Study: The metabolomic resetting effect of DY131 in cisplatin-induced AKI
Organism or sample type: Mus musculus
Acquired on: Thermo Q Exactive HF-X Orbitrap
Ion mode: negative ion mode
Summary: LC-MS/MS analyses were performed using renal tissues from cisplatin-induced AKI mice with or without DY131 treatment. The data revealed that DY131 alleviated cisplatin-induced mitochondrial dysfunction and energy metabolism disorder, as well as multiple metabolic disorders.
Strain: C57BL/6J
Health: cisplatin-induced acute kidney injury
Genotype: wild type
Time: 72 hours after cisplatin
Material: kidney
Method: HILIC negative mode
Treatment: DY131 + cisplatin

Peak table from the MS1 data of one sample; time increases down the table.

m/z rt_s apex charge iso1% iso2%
264.934 441 4.6e4 - - -
388.094 441 3.3e4 - - -
437.036 441 2.9e4 - - -
192.988 441 2.8e4 - - -
189.961 441 1.9e4 - - -
447.066 441 1.7e4 - - -
168.005 442 9.0e4 - - -
210.910 442 7.0e4 - - -
202.035 442 4.5e4 - - -
219.062 442 4.2e4 - - -
342.911 442 3.6e4 - - -
167.118 442 1.4e4 - - -
573.076 443 1.4e5 1 17 -
225.048 443 9.9e4 - - -
279.566 443 8.0e4 - - -
242.936 443 7.1e4 - - -
315.060 443 6.7e4 - - -
338.000 443 4.7e4 - - -
260.088 443 4.0e4 - - -
297.152 443 2.9e4 - - -
140.034 443 2.1e4 - - -
227.103 443 1.6e4 - - -
169.086 443 1.5e4 - - -
294.029 443 1.4e4 - - -
135.029 444 6.9e4 - - -
260.957 444 5.2e4 - - -
524.069 444 3.1e4 - - -
196.894 444 2.4e4 - - -
353.015 445 1.4e4 - - -
304.115 445 1.1e4 - - -
403.556 446 1.3e5 2 33 -
498.042 446 8.0e4 - - -
180.063 446 7.2e4 - - -
335.005 446 2.0e4 - - -
448.085 446 1.8e4 - - -
516.052 447 1.1e5 1 17 -
194.905 447 6.6e4 - - -
95.951 447 4.7e4 - - -
430.074 447 3.6e4 - - -
174.991 447 3.6e4 - - -
309.856 447 2.6e4 - - -
330.996 447 2.1e4 - - -
314.857 447 1.5e4 - - -
162.892 447 1.4e4 - - -
194.081 447 1.3e4 - - -
283.104 448 6.3e4 - - -
82.953 448 5.8e4 - - -
310.855 448 2.4e4 - - -
253.217 448 2.0e4 - - -
196.001 448 1.9e4 - - -
311.855 448 1.9e4 - - -
250.144 448 1.7e4 - - -
303.232 448 1.6e4 - - -
188.019 449 8.0e4 - - -
191.019 449 5.9e4 - - -
528.052 449 5.1e4 - - -
483.043 449 5.0e4 - - -
546.063 449 4.4e4 - - -
458.048 449 4.2e4 - - -
343.091 449 3.9e4 - - -
465.033 449 2.9e4 - - -
218.006 449 2.3e4 - - -
693.117 450 2.4e5 - - -
557.079 450 1.0e5 - - -
428.059 450 6.6e4 - - -
253.086 450 5.7e4 - - -
424.033 450 5.3e4 - - -
715.101 450 4.7e4 - - -
312.855 450 3.7e4 - - -
287.953 450 1.9e4 - - -
501.053 450 1.9e5 - - -
405.072 450 7.8e4 - - -
209.029 450 3.2e4 - - -
192.065 450 1.5e4 - - -
184.001 451 1.5e5 - - -
422.025 451 1.1e5 - - -
86.024 451 2.3e4 - - -
251.958 452 2.3e5 - - -
261.001 452 1.6e5 - - -
116.070 452 1.5e5 - - -
248.983 452 8.7e4 - - -
233.077 452 7.1e4 - - -
185.081 452 3.3e4 - - -
158.909 452 3.3e4 - - -
125.034 452 3.1e4 - - -
176.916 453 2.4e5 - - -
195.926 453 1.7e5 - - -
496.072 453 1.6e5 - - -
287.016 453 1.4e5 - - -
168.990 453 1.3e5 - - -
138.019 453 1.3e5 - - -
328.940 453 1.2e5 - - -
270.931 453 1.0e5 - - -
79.956 453 9.0e4 - - -
159.065 453 2.8e4 - - -
411.030 453 2.5e4 - - -
266.958 454 1.9e5 - - -
290.955 454 7.1e4 - - -
187.096 454 4.9e4 - - -
135.044 454 4.2e4 - - -
150.055 454 3.8e4 - - -
359.050 456 1.1e5 - - -
156.000 456 4.0e4 - - -
250.144 456 2.3e4 - - -
662.102 457 2.1e5 - - -
254.958 457 1.7e5 - - -
296.914 457 6.2e4 - - -
252.914 457 4.5e4 - - -
338.934 458 7.7e4 - - -
370.960 458 6.6e4 - - -
238.904 458 6.2e4 - - -
218.946 458 3.3e4 - - -
382.550 458 2.3e4 - - -
253.217 458 1.9e4 - - -
85.028 459 1.6e5 - - -
333.058 459 1.5e5 - - -
326.978 460 1.9e5 - - -
211.001 460 7.9e4 - - -
401.025 460 5.4e4 - - -
368.999 460 5.1e4 - - -
214.011 460 4.8e4 - - -
336.023 460 4.6e4 - - -
419.541 460 3.9e4 - - -
168.077 460 3.7e4 - - -
241.216 460 1.8e4 - - -
157.122 461 6.4e4 - - -
164.034 461 1.8e4 - - -
495.042 462 1.0e5 - - -
463.016 462 1.0e5 - - -
317.109 462 7.4e4 - - -
242.006 462 6.5e4 - - -
413.023 462 2.7e4 - - -
274.056 463 2.2e5 - - -
226.012 463 1.6e5 - - -
213.027 463 1.3e5 - - -
613.138 463 6.8e4 - - -
196.001 463 6.2e4 - - -
266.088 463 3.6e4 - - -
91.029 463 2.4e4 - - -
225.007 464 2.0e5 - - -
487.099 464 1.5e5 - - -
446.070 464 1.5e5 - - -
547.119 464 1.0e5 - - -
464.080 464 5.5e4 - - -
309.856 464 4.0e4 - - -
241.022 464 3.1e4 - - -
360.083 464 2.9e4 - - -
250.012 464 2.4e4 - - -
306.049 464 2.4e4 - - -
298.069 464 1.5e5 - - -
484.027 464 1.4e5 - - -
312.855 464 5.0e4 - - -
520.118 464 4.9e4 - - -
367.027 464 3.6e4 - - -
330.996 464 3.0e4 - - -
306.857 464 2.8e4 - - -
104.034 464 1.6e4 - - -
621.083 465 9.2e4 - - -
226.995 465 8.1e4 - - -
243.038 465 5.1e4 - - -
135.029 465 4.7e4 - - -
603.073 465 4.5e4 - - -
310.854 465 3.7e4 - - -
257.006 465 3.1e4 - - -
177.039 465 2.9e4 - - -
314.857 465 2.2e4 - - -
308.854 465 2.2e4 - - -
269.212 465 2.1e4 - - -
398.015 466 1.6e5 - - -
244.022 466 1.2e5 - - -
191.019 466 6.2e4 - - -
181.985 466 3.3e4 - - -
145.049 466 3.2e4 - - -
472.061 466 3.2e4 - - -
452.036 466 3.0e4 - - -
695.085 467 1.1e5 1 23 -
166.974 467 8.5e4 - - -
369.021 467 5.5e4 - - -
519.054 467 3.1e4 - - -
384.995 467 2.2e4 - - -
160.039 467 1.9e4 - - -
376.979 467 1.8e4 - - -
455.046 468 2.9e4 - - -
160.910 468 2.6e4 - - -
268.013 469 2.1e5 - - -
332.109 469 1.2e5 - - -
378.994 469 9.1e4 - - -
439.017 469 2.4e4 - - -
158.909 469 2.2e4 - - -
240.870 469 2.1e4 - - -
195.050 469 1.5e4 - - -
210.991 470 1.5e5 - - -
338.039 470 1.3e5 - - -
288.949 470 9.6e4 - - -
497.023 470 3.2e4 - - -
280.236 470 2.0e4 - - -
246.061 471 2.3e5 - - -
289.067 471 1.7e5 - - -
199.001 471 1.3e5 - - -
311.001 471 1.3e5 - - -
231.027 471 1.1e5 - - -
320.029 471 2.3e4 - - -
384.034 472 4.7e4 - - -
233.154 472 2.6e4 - - -
266.958 473 1.5e5 - - -
168.990 473 1.3e5 - - -
98.955 474 2.4e5 - - -
445.016 474 5.0e4 - - -
415.989 474 2.0e4 - - -
661.074 475 8.2e4 - - -
271.999 475 5.1e4 - - -
325.184 475 3.5e4 - - -
196.894 476 2.3e5 - - -
414.845 476 2.0e5 - - -
314.905 476 8.6e4 - - -
334.879 476 8.3e4 - - -
512.821 476 7.4e4 - - -
406.050 476 5.8e4 - - -
278.949 476 4.2e4 - - -
292.922 477 1.8e5 - - -
102.055 477 4.6e4 - - -
436.827 477 4.2e4 - - -
100.003 478 3.1e4 - - -
294.962 479 8.8e4 - - -
234.941 479 8.6e4 - - -
303.130 479 6.4e4 - - -
158.924 479 5.5e4 - - -
412.882 479 4.0e4 - - -
164.034 479 1.7e4 - - -
254.913 479 9.5e4 - - -
223.986 479 9.1e4 - - -
156.990 479 8.8e4 - - -
580.057 479 3.2e4 - - -
205.034 480 7.9e4 - - -
340.957 480 6.4e4 - - -
320.989 480 5.9e4 - - -
360.035 481 1.8e5 - - -
438.019 481 1.7e5 - - -
132.029 481 1.5e5 - - -
378.045 481 4.7e4 - - -
96.706 481 2.9e4 - - -
322.957 482 2.3e5 - - -
259.022 482 1.8e5 - - -
153.006 482 9.2e4 - - -
221.066 482 3.7e4 - - -
91.029 482 2.7e4 - - -
297.152 482 2.6e4 - - -
281.031 483 1.2e5 - - -
340.968 483 8.7e4 - - -
259.970 483 6.6e4 - - -
80.962 483 2.9e4 - - -
292.946 484 1.0e5 - - -
370.924 484 8.7e4 - - -
217.988 484 5.1e4 - - -
375.046 484 4.0e4 - - -
105.018 484 3.9e4 - - -
219.977 484 3.8e4 - - -
442.017 484 3.1e4 - - -
214.941 485 5.8e4 - - -
352.913 485 4.9e4 - - -
224.980 485 4.6e4 - - -
439.017 485 2.9e4 - - -
211.000 486 1.9e5 - - -
85.028 486 6.0e4 - - -
176.034 486 4.2e4 - - -
326.988 486 3.6e4 - - -
233.957 487 1.6e5 - - -
303.130 487 1.4e5 - - -
288.120 487 8.9e4 - - -
337.055 487 5.6e4 - - -
198.917 487 2.7e4 - - -
318.094 487 2.3e4 - - -
282.251 487 2.1e4 - - -
168.102 487 2.0e4 - - -
232.952 488 1.4e5 - - -
266.053 488 7.2e4 - - -
312.918 488 6.5e4 - - -
324.973 488 2.2e4 - - -
290.098 489 1.3e5 - - -
357.947 489 2.3e4 - - -
462.065 490 1.1e5 - - -
577.010 490 8.9e4 - - -
260.124 490 3.3e4 - - -
263.967 490 2.6e4 - - -
158.992 491 1.7e5 - - -
306.962 491 7.5e4 - - -
350.951 492 1.4e5 - - -
337.008 492 4.4e4 - - -
402.995 492 4.2e4 - - -
268.973 492 2.6e4 - - -
218.946 493 1.5e5 - - -
441.031 493 1.2e5 - - -
236.956 493 5.2e4 - - -
423.022 493 4.9e4 - - -
258.001 494 5.1e4 - - -
323.028 494 1.8e4 - - -
368.059 494 7.0e4 - - -
380.014 494 3.9e4 - - -
398.052 495 7.7e4 - - -
396.994 495 4.5e4 - - -
135.044 495 3.5e4 - - -
378.012 495 3.3e4 - - -
427.539 495 2.5e4 - - -
203.103 495 2.1e4 - - -
160.910 495 1.8e4 - - -
164.034 495 1.8e4 - - -
234.913 495 1.3e4 - - -
400.028 496 6.2e4 - - -
269.212 496 1.9e4 - - -
280.035 497 1.5e5 - - -
122.984 497 7.2e4 - - -
415.989 497 1.9e4 - - -
317.182 498 2.9e4 - - -
295.227 498 1.7e4 - - -
361.018 499 4.9e4 - - -
189.003 499 4.5e4 - - -
360.035 499 1.6e4 - - -
259.022 500 2.2e5 - - -
336.062 500 5.0e4 - - -
312.855 500 2.3e4 - - -
250.144 500 1.9e4 - - -
104.034 500 1.9e4 - - -
227.201 500 1.6e4 - - -
163.024 500 1.5e4 - - -
394.977 501 9.2e4 - - -
102.055 501 3.0e4 - - -
160.039 501 1.6e4 - - -
217.943 502 1.2e5 - - -
322.044 502 1.5e4 - - -
383.996 503 2.2e5 - - -
406.542 503 1.1e5 - - -
85.003 503 4.7e4 - - -
387.116 503 2.1e4 - - -
198.982 503 2.0e4 - - -
323.028 503 2.0e4 - - -
370.968 504 8.2e4 - - -
320.062 504 5.1e4 - - -
314.028 504 3.5e4 - - -
280.236 505 1.7e4 - - -
264.951 506 6.0e4 - - -
135.030 506 3.5e4 - - -
159.964 506 1.5e4 - - -
576.026 507 2.8e4 - - -
505.988 507 2.7e4 - - -
352.968 507 2.6e4 - - -
233.154 507 2.2e4 - - -
172.097 507 1.7e4 - - -
259.022 508 1.9e5 - - -
547.999 508 8.0e4 - - -
273.496 508 5.7e4 - - -
146.023 508 3.8e4 - - -
594.037 508 3.5e4 - - -
226.995 508 2.9e4 - - -
153.029 508 1.3e4 - - -
408.957 508 3.5e4 - - -
164.034 508 2.1e4 - - -
268.973 508 1.5e4 - - -
312.918 509 5.1e4 - - -
85.003 509 4.8e4 - - -
353.002 510 1.5e5 - - -
158.910 510 2.4e4 - - -
258.985 511 1.6e5 - - -
377.014 511 1.1e5 - - -
241.059 512 2.4e4 - - -
245.086 512 1.9e4 - - -
356.862 512 1.2e4 - - -
209.975 512 1.1e4 - - -
301.966 512 1.0e4 - - -
241.217 513 1.2e4 - - -
197.118 513 1.1e4 - - -
462.066 514 4.1e4 - - -
176.034 515 3.6e4 - - -
86.023 515 1.5e4 - - -
392.072 516 6.0e4 - - -
563.994 516 5.1e4 - - -
145.049 516 3.4e4 - - -
455.996 516 3.1e4 - - -
212.980 516 2.0e4 - - -
325.992 517 3.2e4 - - -
134.893 517 2.7e4 - - -
203.022 517 1.4e4 - - -
198.953 519 2.0e4 - - -
79.956 520 2.3e4 - - -
432.968 520 2.0e4 - - -
220.939 520 1.4e4 - - -
214.941 521 1.8e4 - - -
196.894 522 2.2e5 - - -
186.964 522 1.0e5 - - -
236.902 522 7.3e4 - - -
334.879 522 4.3e4 - - -
312.855 522 3.3e4 - - -
356.861 522 2.5e4 - - -
241.059 522 2.2e4 - - -
218.006 522 1.8e4 - - -
412.882 522 1.2e4 - - -
343.127 522 9.9e3 - - -
429.019 523 3.2e4 - - -
296.869 523 2.8e4 - - -
352.849 523 2.2e4 - - -
227.004 523 1.7e4 - - -
